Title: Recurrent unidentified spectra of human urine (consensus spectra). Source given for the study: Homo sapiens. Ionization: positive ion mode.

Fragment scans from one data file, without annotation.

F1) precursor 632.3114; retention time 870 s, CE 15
mz=62.0690 int=5; mz=67.0130 int=5; mz=180.1021 int=4; mz=224.7586 int=5; mz=276.2001 int=5; mz=303.8339 int=5; mz=305.1863 int=9; mz=390.8633 int=5; mz=424.0770 int=5; mz=435.4348 int=5; mz=507.1654 int=6; mz=507.2271 int=5; mz=511.2917 int=21; mz=632.3110 int=100

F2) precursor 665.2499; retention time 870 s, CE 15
mz=160.0759 int=8; mz=211.1445 int=6; mz=336.1084 int=31; mz=342.1486 int=8; mz=368.1988 int=3; mz=544.2300 int=100; mz=665.2498 int=6

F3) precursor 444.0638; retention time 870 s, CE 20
mz=103.0391 int=3; mz=323.0804 int=15; mz=341.0911 int=100; mz=359.1016 int=22; mz=364.1076 int=3; mz=403.0379 int=3; mz=421.0480 int=27; mz=439.0586 int=15

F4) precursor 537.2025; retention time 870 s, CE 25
mz=106.0094 int=2; mz=144.9389 int=2; mz=145.9656 int=3; mz=148.1122 int=4; mz=161.1276 int=3; mz=208.0606 int=8; mz=226.1941 int=3; mz=275.0594 int=3; mz=341.1499 int=4; mz=355.1654 int=3; mz=361.0920 int=3; mz=373.1143 int=3; mz=379.0152 int=3; mz=416.1821 int=100; mz=436.1313 int=3; mz=439.0611 int=3

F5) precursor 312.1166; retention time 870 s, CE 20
mz=85.0286 int=2; mz=93.8672 int=1; mz=105.8592 int=1; mz=146.1299 int=1; mz=159.0078 int=2; mz=174.1257 int=1; mz=177.0189 int=1; mz=190.0844 int=2; mz=195.0927 int=1; mz=209.1558 int=1; mz=219.0289 int=1; mz=219.0585 int=1; mz=221.1078 int=4; mz=224.1892 int=1; mz=230.8901 int=2; mz=239.1801 int=2; mz=240.1823 int=1; mz=248.9008 int=2; mz=257.1907 int=2; mz=263.2892 int=1; mz=264.1501 int=37; mz=266.1631 int=3; mz=270.8704 int=1; mz=284.1735 int=7; mz=288.8794 int=1; mz=288.9291 int=2; mz=289.0023 int=1; mz=312.1172 int=100

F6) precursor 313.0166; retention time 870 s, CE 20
mz=91.0530 int=2; mz=183.9878 int=4; mz=185.0113 int=3; mz=191.9948 int=3; mz=210.0053 int=8; mz=212.9524 int=3; mz=226.0382 int=2; mz=227.0329 int=2; mz=230.9630 int=30; mz=248.9002 int=10; mz=248.9737 int=100; mz=249.9770 int=2; mz=253.9791 int=2; mz=266.9108 int=6; mz=266.9843 int=29; mz=271.9896 int=18; mz=272.9846 int=9; mz=290.0004 int=22; mz=290.9955 int=18; mz=307.9750 int=3; mz=308.0111 int=5; mz=309.0063 int=4

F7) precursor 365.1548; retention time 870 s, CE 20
mz=103.9200 int=1; mz=110.9593 int=1; mz=145.9723 int=1; mz=150.1503 int=1; mz=171.0357 int=1; mz=189.0535 int=1; mz=189.0897 int=5; mz=207.0538 int=1; mz=207.0822 int=1; mz=228.0181 int=1; mz=238.0150 int=1; mz=282.0279 int=1; mz=303.0531 int=2; mz=310.0677 int=2; mz=314.2411 int=1; mz=324.0828 int=1; mz=340.1066 int=1; mz=341.0908 int=1; mz=342.0948 int=7; mz=342.1880 int=1; mz=360.1035 int=1; mz=365.1555 int=100

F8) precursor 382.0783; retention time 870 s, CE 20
mz=100.1120 int=7; mz=197.0815 int=3; mz=207.1000 int=3; mz=232.9277 int=2; mz=235.0966 int=5; mz=251.8983 int=2; mz=256.9953 int=7; mz=267.0524 int=2; mz=267.1230 int=49; mz=267.1682 int=3; mz=271.0116 int=17; mz=273.0274 int=12; mz=281.0316 int=3; mz=283.0238 int=2; mz=293.0430 int=5; mz=295.0469 int=16; mz=297.0631 int=8; mz=326.0291 int=4; mz=330.8294 int=3; mz=331.8309 int=3; mz=341.0531 int=100; mz=341.0898 int=3; mz=347.0804 int=2; mz=351.8580 int=2; mz=358.8252 int=3; mz=359.0650 int=18; mz=359.8253 int=2; mz=365.9371 int=2

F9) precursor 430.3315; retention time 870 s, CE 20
mz=218.9685 int=2; mz=219.1366 int=1; mz=234.9426 int=2; mz=237.1474 int=2; mz=248.9729 int=2; mz=254.1445 int=1; mz=255.0145 int=1; mz=255.1008 int=1; mz=255.1193 int=1; mz=255.1567 int=2; mz=257.0689 int=1; mz=266.9830 int=1; mz=273.0255 int=5; mz=273.0995 int=1; mz=275.0793 int=1; mz=305.1229 int=1; mz=330.0279 int=2; mz=347.8905 int=1; mz=365.9008 int=3; mz=372.0677 int=1; mz=383.9121 int=1; mz=388.9830 int=1; mz=389.0566 int=1; mz=395.1696 int=1; mz=406.9945 int=2; mz=407.0675 int=1; mz=413.1804 int=1; mz=430.3311 int=100

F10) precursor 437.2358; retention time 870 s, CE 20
mz=63.9015 int=2; mz=64.9791 int=2; mz=84.0921 int=2; mz=91.0808 int=2; mz=149.9067 int=3; mz=223.7958 int=2; mz=261.1476 int=3; mz=305.3339 int=3; mz=346.1051 int=3; mz=348.6666 int=3; mz=373.9337 int=3; mz=422.8540 int=2; mz=437.2358 int=100

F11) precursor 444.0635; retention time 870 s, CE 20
mz=89.0595 int=3; mz=101.0646 int=3; mz=103.0391 int=9; mz=113.0275 int=2; mz=163.9955 int=2; mz=183.0753 int=2; mz=268.0975 int=3; mz=323.0807 int=17; mz=323.8814 int=2; mz=336.4003 int=3; mz=341.0672 int=4; mz=341.0914 int=100; mz=351.2023 int=4; mz=357.0157 int=2; mz=359.1016 int=19; mz=363.9388 int=2; mz=407.7355 int=2; mz=421.0487 int=29; mz=438.9977 int=2; mz=439.0594 int=13

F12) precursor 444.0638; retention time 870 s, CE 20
mz=103.0389 int=3; mz=178.2254 int=5; mz=323.0811 int=4; mz=327.0746 int=2; mz=341.0912 int=71; mz=355.1067 int=2; mz=359.1017 int=100; mz=364.1065 int=12; mz=373.1154 int=3; mz=382.1176 int=3; mz=385.1169 int=3; mz=403.0385 int=2; mz=421.0485 int=10; mz=439.0586 int=40

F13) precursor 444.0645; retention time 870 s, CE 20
mz=169.1369 int=3; mz=207.1798 int=3; mz=243.9738 int=2; mz=263.1750 int=2; mz=312.7889 int=2; mz=323.0798 int=12; mz=341.0671 int=4; mz=341.0915 int=100; mz=348.7584 int=2; mz=355.1039 int=2; mz=359.1015 int=19; mz=380.0283 int=3; mz=397.9507 int=2; mz=403.0379 int=4; mz=421.0481 int=23; mz=439.0590 int=14

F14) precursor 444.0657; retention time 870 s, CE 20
mz=52.9476 int=3; mz=79.8801 int=2; mz=103.0390 int=3; mz=145.1313 int=3; mz=157.9728 int=2; mz=255.7932 int=3; mz=263.1542 int=3; mz=268.0975 int=3; mz=271.9697 int=3; mz=314.7809 int=2; mz=323.0807 int=14; mz=341.0915 int=100; mz=351.2032 int=3; mz=359.1021 int=25; mz=402.8489 int=3; mz=403.2369 int=3; mz=421.0481 int=31; mz=439.0588 int=11; mz=439.8443 int=3; mz=444.0667 int=3

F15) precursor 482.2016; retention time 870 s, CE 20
mz=114.0662 int=2; mz=178.2265 int=5; mz=203.0702 int=100; mz=306.1318 int=2; mz=306.1704 int=7; mz=379.1029 int=7; mz=482.1975 int=4

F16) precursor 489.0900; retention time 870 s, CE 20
mz=110.1099 int=3; mz=125.0367 int=3; mz=150.0894 int=3; mz=283.0678 int=3; mz=313.1076 int=5; mz=330.9959 int=4; mz=402.0549 int=25; mz=427.9437 int=3; mz=445.3552 int=4; mz=474.7549 int=4; mz=489.0877 int=100

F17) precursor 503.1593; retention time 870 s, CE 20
mz=51.9090 int=3; mz=65.9968 int=2; mz=80.9803 int=3; mz=121.1392 int=2; mz=148.8203 int=3; mz=192.8928 int=3; mz=249.1122 int=3; mz=250.1911 int=3; mz=269.7888 int=2; mz=275.1316 int=4; mz=281.0509 int=3; mz=299.0633 int=12; mz=300.1637 int=2; mz=327.1264 int=100; mz=382.0491 int=2; mz=404.8941 int=2; mz=415.0390 int=5; mz=455.0375 int=3; mz=465.1118 int=2; mz=466.7520 int=3; mz=479.5254 int=2; mz=503.1587 int=67

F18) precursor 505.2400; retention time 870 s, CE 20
mz=63.9069 int=2; mz=103.9458 int=2; mz=148.0486 int=2; mz=185.0422 int=2; mz=199.2250 int=2; mz=218.9155 int=2; mz=236.1013 int=1; mz=246.2964 int=2; mz=311.1151 int=2; mz=325.0120 int=2; mz=338.9828 int=2; mz=361.0607 int=3; mz=374.9192 int=2; mz=459.0303 int=2; mz=469.1206 int=2; mz=505.2419 int=100

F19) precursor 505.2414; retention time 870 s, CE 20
mz=92.8973 int=1; mz=117.1000 int=1; mz=185.0424 int=3; mz=261.9905 int=2; mz=288.9211 int=2; mz=299.0622 int=2; mz=307.0030 int=2; mz=311.1156 int=6; mz=343.0490 int=2; mz=361.0615 int=3; mz=441.0203 int=2; mz=480.3897 int=2; mz=505.2417 int=100

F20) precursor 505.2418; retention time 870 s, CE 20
mz=55.9821 int=1; mz=72.0076 int=1; mz=98.0501 int=1; mz=117.1474 int=1; mz=126.9180 int=1; mz=138.9941 int=1; mz=151.1235 int=1; mz=159.0184 int=1; mz=185.0423 int=4; mz=188.0751 int=1; mz=193.1540 int=1; mz=196.2358 int=1; mz=221.1046 int=1; mz=355.9968 int=1; mz=383.1035 int=1; mz=394.4174 int=1; mz=419.7319 int=1; mz=450.3195 int=1; mz=490.0198 int=1; mz=505.2421 int=100

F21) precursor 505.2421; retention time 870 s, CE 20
mz=73.0658 int=1; mz=148.0901 int=2; mz=167.0706 int=2; mz=170.8495 int=2; mz=185.0422 int=4; mz=236.9529 int=1; mz=251.1670 int=1; mz=281.7523 int=1; mz=309.1668 int=1; mz=311.1166 int=3; mz=313.2361 int=1; mz=329.0932 int=2; mz=338.1664 int=1; mz=347.9421 int=2; mz=361.0632 int=3; mz=407.2481 int=1; mz=410.8094 int=1; mz=411.8544 int=1; mz=505.2418 int=100

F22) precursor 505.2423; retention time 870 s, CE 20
mz=62.0836 int=2; mz=99.8644 int=1; mz=132.8690 int=2; mz=149.0450 int=2; mz=152.8236 int=2; mz=161.8253 int=2; mz=171.0565 int=2; mz=177.9196 int=2; mz=208.1921 int=2; mz=235.1391 int=2; mz=311.1148 int=4; mz=343.0479 int=3; mz=351.7927 int=2; mz=361.0611 int=2; mz=468.3826 int=2; mz=477.3122 int=2; mz=505.2415 int=100

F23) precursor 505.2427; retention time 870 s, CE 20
mz=61.0245 int=1; mz=102.9031 int=1; mz=110.9218 int=1; mz=122.0815 int=1; mz=139.1679 int=1; mz=158.0040 int=1; mz=178.2295 int=2; mz=185.0423 int=4; mz=311.1161 int=2; mz=418.9938 int=2; mz=492.2679 int=1; mz=505.2417 int=100

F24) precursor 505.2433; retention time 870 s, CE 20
mz=60.9521 int=2; mz=106.0368 int=1; mz=146.0229 int=1; mz=148.0891 int=2; mz=170.0350 int=2; mz=185.0423 int=3; mz=191.0611 int=1; mz=259.1619 int=2; mz=265.8748 int=1; mz=311.1158 int=3; mz=319.8968 int=2; mz=361.0616 int=2; mz=446.0893 int=1; mz=489.4588 int=2; mz=494.3144 int=2; mz=505.2414 int=100

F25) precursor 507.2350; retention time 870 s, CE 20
mz=79.9739 int=2; mz=148.1853 int=2; mz=203.9348 int=3; mz=213.7904 int=2; mz=285.1329 int=7; mz=301.3398 int=2; mz=386.1873 int=3; mz=415.3184 int=3; mz=422.4972 int=3; mz=507.2375 int=100

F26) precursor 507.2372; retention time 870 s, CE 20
mz=51.9141 int=1; mz=60.9110 int=1; mz=173.8197 int=2; mz=178.2248 int=8; mz=199.7718 int=3; mz=214.1991 int=3; mz=231.7794 int=2; mz=234.2893 int=2; mz=258.1926 int=2; mz=274.2499 int=3; mz=285.1332 int=6; mz=315.6815 int=2; mz=319.1755 int=2; mz=331.1364 int=3; mz=430.4712 int=2; mz=507.2374 int=100

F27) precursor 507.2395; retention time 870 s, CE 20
mz=54.9792 int=1; mz=69.9955 int=1; mz=75.0495 int=1; mz=93.0183 int=1; mz=137.8889 int=1; mz=167.1834 int=1; mz=178.2260 int=2; mz=183.1020 int=2; mz=212.1584 int=2; mz=226.1100 int=2; mz=239.1503 int=1; mz=265.7259 int=1; mz=270.0989 int=1; mz=285.1330 int=7; mz=300.2862 int=1; mz=324.0585 int=1; mz=378.1989 int=1; mz=388.9475 int=1; mz=402.1611 int=2; mz=446.7984 int=1; mz=472.9754 int=1; mz=507.2379 int=100

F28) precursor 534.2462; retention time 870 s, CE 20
mz=59.9285 int=2; mz=132.1482 int=2; mz=134.9074 int=2; mz=142.0796 int=2; mz=156.0766 int=3; mz=178.2258 int=2; mz=189.1880 int=2; mz=206.1335 int=2; mz=368.0803 int=2; mz=402.2718 int=2; mz=403.1387 int=2; mz=534.2455 int=100

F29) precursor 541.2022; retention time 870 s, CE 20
mz=53.9414 int=3; mz=58.9369 int=3; mz=64.0567 int=3; mz=125.8345 int=2; mz=165.0919 int=3; mz=165.1727 int=3; mz=221.0037 int=19; mz=230.9903 int=3; mz=248.7965 int=3; mz=255.8514 int=3; mz=283.2244 int=2; mz=285.1852 int=11; mz=347.1462 int=3; mz=365.1703 int=91; mz=369.7212 int=3; mz=409.2437 int=3; mz=464.4671 int=3; mz=520.3138 int=3; mz=541.2040 int=100

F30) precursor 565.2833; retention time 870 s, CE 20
mz=72.0024 int=2; mz=251.1388 int=10; mz=317.2295 int=2; mz=411.9942 int=2; mz=426.1550 int=2; mz=490.3135 int=2; mz=544.2375 int=2; mz=547.2430 int=3; mz=565.2836 int=100

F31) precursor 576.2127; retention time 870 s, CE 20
mz=60.9125 int=4; mz=68.9945 int=5; mz=116.8942 int=4; mz=131.8735 int=5; mz=147.1638 int=4; mz=178.2251 int=17; mz=232.9972 int=11; mz=249.8988 int=4; mz=270.8085 int=4; mz=305.8931 int=4; mz=357.0684 int=3; mz=394.4355 int=5; mz=403.2945 int=4; mz=437.1849 int=7; mz=447.1692 int=7; mz=455.1934 int=9; mz=465.1795 int=22; mz=475.1625 int=10; mz=493.1745 int=100; mz=500.8239 int=4; mz=500.8685 int=4; mz=509.0013 int=4; mz=511.1858 int=21; mz=516.1898 int=8; mz=535.1859 int=20; mz=553.1974 int=40; mz=571.2076 int=9; mz=576.2142 int=8

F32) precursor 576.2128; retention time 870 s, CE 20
mz=110.9911 int=5; mz=111.8443 int=6; mz=178.2275 int=9; mz=214.9860 int=6; mz=216.8109 int=6; mz=232.9970 int=9; mz=312.7333 int=6; mz=348.6960 int=5; mz=350.9449 int=7; mz=420.8125 int=6; mz=437.1845 int=14; mz=447.1681 int=11; mz=475.1647 int=31; mz=493.1755 int=100; mz=507.1930 int=5; mz=511.1865 int=8; mz=535.1841 int=28; mz=553.1957 int=46; mz=567.1417 int=6; mz=576.2180 int=9

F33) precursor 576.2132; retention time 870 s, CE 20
mz=69.9798 int=6; mz=76.9867 int=3; mz=155.8716 int=4; mz=158.9787 int=6; mz=182.9673 int=6; mz=214.9872 int=8; mz=232.9975 int=8; mz=251.7693 int=4; mz=337.1222 int=3; mz=338.9724 int=6; mz=360.7243 int=5; mz=396.3979 int=6; mz=412.4143 int=6; mz=437.1853 int=11; mz=447.1705 int=20; mz=465.1801 int=13; mz=475.1646 int=31; mz=493.1753 int=100; mz=511.1862 int=9; mz=534.5466 int=6; mz=535.1876 int=28; mz=553.1958 int=36; mz=571.2078 int=6

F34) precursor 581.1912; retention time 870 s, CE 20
mz=146.0465 int=4; mz=218.9813 int=8; mz=232.9967 int=14; mz=233.0349 int=7; mz=251.0079 int=8; mz=260.9919 int=19; mz=279.0025 int=100; mz=279.0402 int=12; mz=285.1851 int=5; mz=297.0125 int=8; mz=301.9576 int=4; mz=302.0177 int=8; mz=340.6648 int=4; mz=423.1687 int=10; mz=437.1838 int=9; mz=447.1697 int=9; mz=465.1800 int=23; mz=473.1842 int=10; mz=475.1637 int=13; mz=493.1743 int=84; mz=507.1881 int=4; mz=511.1841 int=21; mz=516.1915 int=7; mz=535.1857 int=13; mz=548.7019 int=4; mz=552.2145 int=4; mz=553.1949 int=55; mz=576.2103 int=8

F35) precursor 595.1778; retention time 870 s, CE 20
mz=102.1416 int=4; mz=110.8456 int=4; mz=139.1236 int=4; mz=145.9833 int=4; mz=154.8480 int=4; mz=167.2025 int=4; mz=178.1993 int=4; mz=187.0027 int=11; mz=205.0136 int=5; mz=214.9975 int=23; mz=233.0082 int=41; mz=247.0239 int=9; mz=274.9834 int=11; mz=275.0187 int=100; mz=293.0294 int=25; mz=321.9721 int=4; mz=419.2493 int=6; mz=427.4113 int=4; mz=438.1467 int=15; mz=458.2595 int=4; mz=464.7589 int=3; mz=466.1399 int=8; mz=524.7185 int=5; mz=536.1462 int=10; mz=538.2182 int=4; mz=554.1574 int=93; mz=566.3334 int=4; mz=572.1716 int=5

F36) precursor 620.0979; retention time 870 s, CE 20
mz=59.9481 int=4; mz=82.0142 int=6; mz=99.0352 int=6; mz=112.9003 int=6; mz=136.0481 int=7; mz=143.1048 int=6; mz=208.9824 int=6; mz=232.2146 int=6; mz=277.9196 int=6; mz=299.0000 int=6; mz=344.3849 int=6; mz=356.2681 int=4; mz=382.4180 int=6; mz=444.0663 int=100; mz=445.0033 int=5; mz=559.2128 int=6; mz=602.0881 int=8; mz=620.0988 int=69

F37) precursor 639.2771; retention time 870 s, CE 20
mz=60.9621 int=4; mz=61.9200 int=2; mz=109.0796 int=4; mz=114.0240 int=4; mz=203.0714 int=4; mz=210.8907 int=4; mz=217.2034 int=2; mz=286.3047 int=2; mz=306.8269 int=4; mz=372.2687 int=4; mz=384.0114 int=4; mz=389.9167 int=4; mz=404.1707 int=6; mz=446.2616 int=4; mz=463.1861 int=6; mz=463.2444 int=100; mz=474.0097 int=4; mz=543.7926 int=4; mz=574.8699 int=4; mz=639.2794 int=24

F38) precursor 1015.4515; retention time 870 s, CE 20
mz=56.0512 int=3; mz=107.0332 int=5; mz=199.0215 int=24; mz=211.8958 int=4; mz=213.7996 int=4; mz=254.1230 int=4; mz=285.0759 int=5; mz=294.0880 int=5; mz=328.0204 int=5; mz=343.1895 int=26; mz=347.7180 int=3; mz=377.4272 int=5; mz=441.4709 int=4; mz=449.0545 int=5; mz=519.2211 int=100; mz=565.6136 int=4; mz=632.7330 int=6; mz=670.7695 int=5; mz=701.1417 int=5; mz=842.8400 int=5; mz=849.2910 int=4; mz=982.7828 int=5

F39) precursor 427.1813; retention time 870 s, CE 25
mz=77.0298 int=3; mz=87.0442 int=9; mz=89.0596 int=3; mz=111.0443 int=4; mz=145.1735 int=4; mz=151.9061 int=3; mz=172.0044 int=3; mz=179.2290 int=4; mz=207.2086 int=4; mz=233.1175 int=4; mz=250.1158 int=4; mz=251.0916 int=14; mz=251.1256 int=19; mz=251.1624 int=12; mz=268.3122 int=4; mz=340.1484 int=100; mz=381.0658 int=6; mz=382.1580 int=4; mz=396.3784 int=3; mz=399.0757 int=12; mz=421.0671 int=3; mz=427.1807 int=85

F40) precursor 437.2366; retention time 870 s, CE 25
mz=56.0668 int=1; mz=64.9006 int=2; mz=80.0970 int=2; mz=95.0494 int=2; mz=153.1918 int=2; mz=155.8568 int=3; mz=157.0144 int=2; mz=178.0514 int=2; mz=261.0750 int=3; mz=261.1111 int=5; mz=261.1245 int=3; mz=374.7925 int=3; mz=392.0896 int=3; mz=411.7636 int=2; mz=416.2519 int=3; mz=421.4911 int=3; mz=437.2369 int=100

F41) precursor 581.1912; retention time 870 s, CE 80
mz=56.9649 int=100; mz=84.9599 int=60; mz=91.0541 int=6; mz=97.9678 int=5; mz=98.9755 int=28; mz=102.9702 int=14; mz=110.9753 int=7; mz=110.9866 int=5; mz=116.9857 int=17; mz=126.9702 int=19; mz=128.9858 int=16; mz=134.9965 int=7; mz=144.9811 int=74; mz=152.9857 int=11; mz=162.9915 int=52; mz=163.0169 int=5; mz=170.9962 int=10; mz=175.0282 int=6; mz=189.0067 int=5; mz=281.3367 int=5; mz=293.1212 int=5; mz=295.1376 int=5; mz=311.1311 int=8; mz=365.1734 int=5; mz=451.3346 int=5; mz=455.7586 int=5; mz=460.7135 int=5; mz=522.8953 int=6

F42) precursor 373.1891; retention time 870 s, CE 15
mz=92.1130 int=2; mz=114.0663 int=100; mz=115.0693 int=3; mz=122.0268 int=8; mz=174.1104 int=2; mz=178.8295 int=2; mz=180.1013 int=2; mz=197.1151 int=2; mz=209.1277 int=3; mz=222.9253 int=2; mz=251.1523 int=3; mz=256.0243 int=2; mz=281.1622 int=12; mz=312.6788 int=62; mz=312.6997 int=3; mz=313.1799 int=21; mz=332.9560 int=3; mz=350.9886 int=2

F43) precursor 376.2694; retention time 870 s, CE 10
mz=375.2528 int=1; mz=376.2694 int=100

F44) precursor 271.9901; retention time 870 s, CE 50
mz=55.0536 int=7; mz=55.9338 int=7; mz=56.9642 int=60; mz=67.0537 int=8; mz=70.0645 int=6; mz=81.0694 int=6; mz=84.0439 int=6; mz=84.9591 int=8; mz=85.0279 int=4; mz=86.0959 int=4; mz=91.0537 int=5; mz=95.0850 int=6; mz=98.9861 int=4; mz=103.0537 int=4; mz=116.0015 int=5; mz=116.9967 int=6; mz=134.0122 int=5; mz=135.0072 int=6; mz=138.9836 int=6; mz=148.9906 int=17; mz=151.0063 int=16; mz=166.9787 int=19; mz=167.0012 int=81; mz=169.0169 int=55; mz=184.0041 int=5; mz=185.0118 int=100; mz=187.0275 int=37; mz=203.0223 int=8

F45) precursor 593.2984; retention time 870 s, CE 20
mz=51.0282 int=3; mz=53.9487 int=3; mz=60.0653 int=5; mz=102.0035 int=4; mz=112.8992 int=3; mz=129.0658 int=3; mz=130.0655 int=5; mz=184.8526 int=6; mz=187.0871 int=5; mz=254.8046 int=5; mz=260.1398 int=47; mz=284.1606 int=6; mz=288.1346 int=100; mz=289.1379 int=11; mz=337.2058 int=5; mz=355.0698 int=13; mz=357.8112 int=6; mz=370.9334 int=6; mz=401.2188 int=21; mz=415.2454 int=5; mz=451.1061 int=6; mz=459.2570 int=18; mz=515.2609 int=12; mz=523.5536 int=5

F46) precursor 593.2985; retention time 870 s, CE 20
mz=57.9120 int=2; mz=59.0705 int=3; mz=127.1170 int=3; mz=187.0864 int=9; mz=205.0087 int=4; mz=217.7767 int=5; mz=219.8261 int=5; mz=228.1342 int=6; mz=260.1395 int=57; mz=288.1342 int=100; mz=289.1380 int=8; mz=355.0700 int=10; mz=356.0717 int=5; mz=359.0119 int=5; mz=401.2184 int=15; mz=412.2426 int=5; mz=430.8588 int=4; mz=459.2567 int=15; mz=490.9189 int=4; mz=515.2591 int=6; mz=539.7679 int=5; mz=584.7242 int=4

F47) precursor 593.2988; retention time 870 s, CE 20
mz=116.8658 int=5; mz=134.9530 int=3; mz=147.1130 int=6; mz=187.0862 int=10; mz=199.8726 int=3; mz=203.8101 int=3; mz=239.0495 int=5; mz=260.1394 int=54; mz=261.1400 int=5; mz=280.8355 int=3; mz=284.1616 int=5; mz=288.1346 int=100; mz=289.1381 int=11; mz=355.0707 int=15; mz=401.2191 int=21; mz=459.2562 int=22; mz=466.2693 int=6; mz=515.2638 int=8; mz=558.0477 int=5; mz=593.2997 int=7

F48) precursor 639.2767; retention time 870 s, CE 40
mz=93.9336 int=4; mz=101.0827 int=3; mz=106.0570 int=4; mz=109.8638 int=4; mz=114.8552 int=4; mz=135.0346 int=4; mz=160.0314 int=4; mz=182.9489 int=3; mz=203.0707 int=100; mz=204.1036 int=4; mz=262.1048 int=4; mz=291.0424 int=4; mz=325.6604 int=4; mz=344.3413 int=4; mz=346.2163 int=4; mz=419.0328 int=3; mz=448.8032 int=3; mz=463.2451 int=11; mz=509.8749 int=4; mz=517.2797 int=4; mz=570.0911 int=4; mz=575.5239 int=4; mz=610.6701 int=4

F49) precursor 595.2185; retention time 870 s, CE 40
mz=126.9705 int=6; mz=128.8827 int=2; mz=144.9810 int=12; mz=159.0078 int=11; mz=162.9913 int=7; mz=177.0188 int=2; mz=177.9674 int=3; mz=182.0888 int=2; mz=187.0028 int=100; mz=205.0133 int=47; mz=205.9990 int=2; mz=214.9974 int=27; mz=233.0082 int=40; mz=239.1796 int=5; mz=251.9685 int=3; mz=257.0904 int=5; mz=285.1863 int=4; mz=298.1145 int=3; mz=306.7746 int=2; mz=314.7332 int=2; mz=360.1165 int=5; mz=370.1585 int=3; mz=398.1527 int=2; mz=414.2907 int=2; mz=437.1918 int=4; mz=437.4494 int=3; mz=445.8402 int=2; mz=530.0040 int=2

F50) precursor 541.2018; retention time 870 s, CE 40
mz=104.9921 int=3; mz=116.9921 int=5; mz=221.0033 int=13; mz=239.1791 int=3; mz=365.1699 int=100

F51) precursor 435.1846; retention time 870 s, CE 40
mz=85.0287 int=12; mz=87.0330 int=3; mz=89.0601 int=5; mz=144.1023 int=3; mz=155.0706 int=3; mz=169.1227 int=2; mz=253.1442 int=3; mz=258.1126 int=2; mz=259.0607 int=5; mz=259.0962 int=3; mz=259.1166 int=3; mz=267.0580 int=3; mz=308.1254 int=2; mz=345.0535 int=2; mz=345.1529 int=2; mz=359.3659 int=2; mz=377.1789 int=97; mz=389.1794 int=7; mz=395.2765 int=2; mz=407.1897 int=7; mz=435.1844 int=100
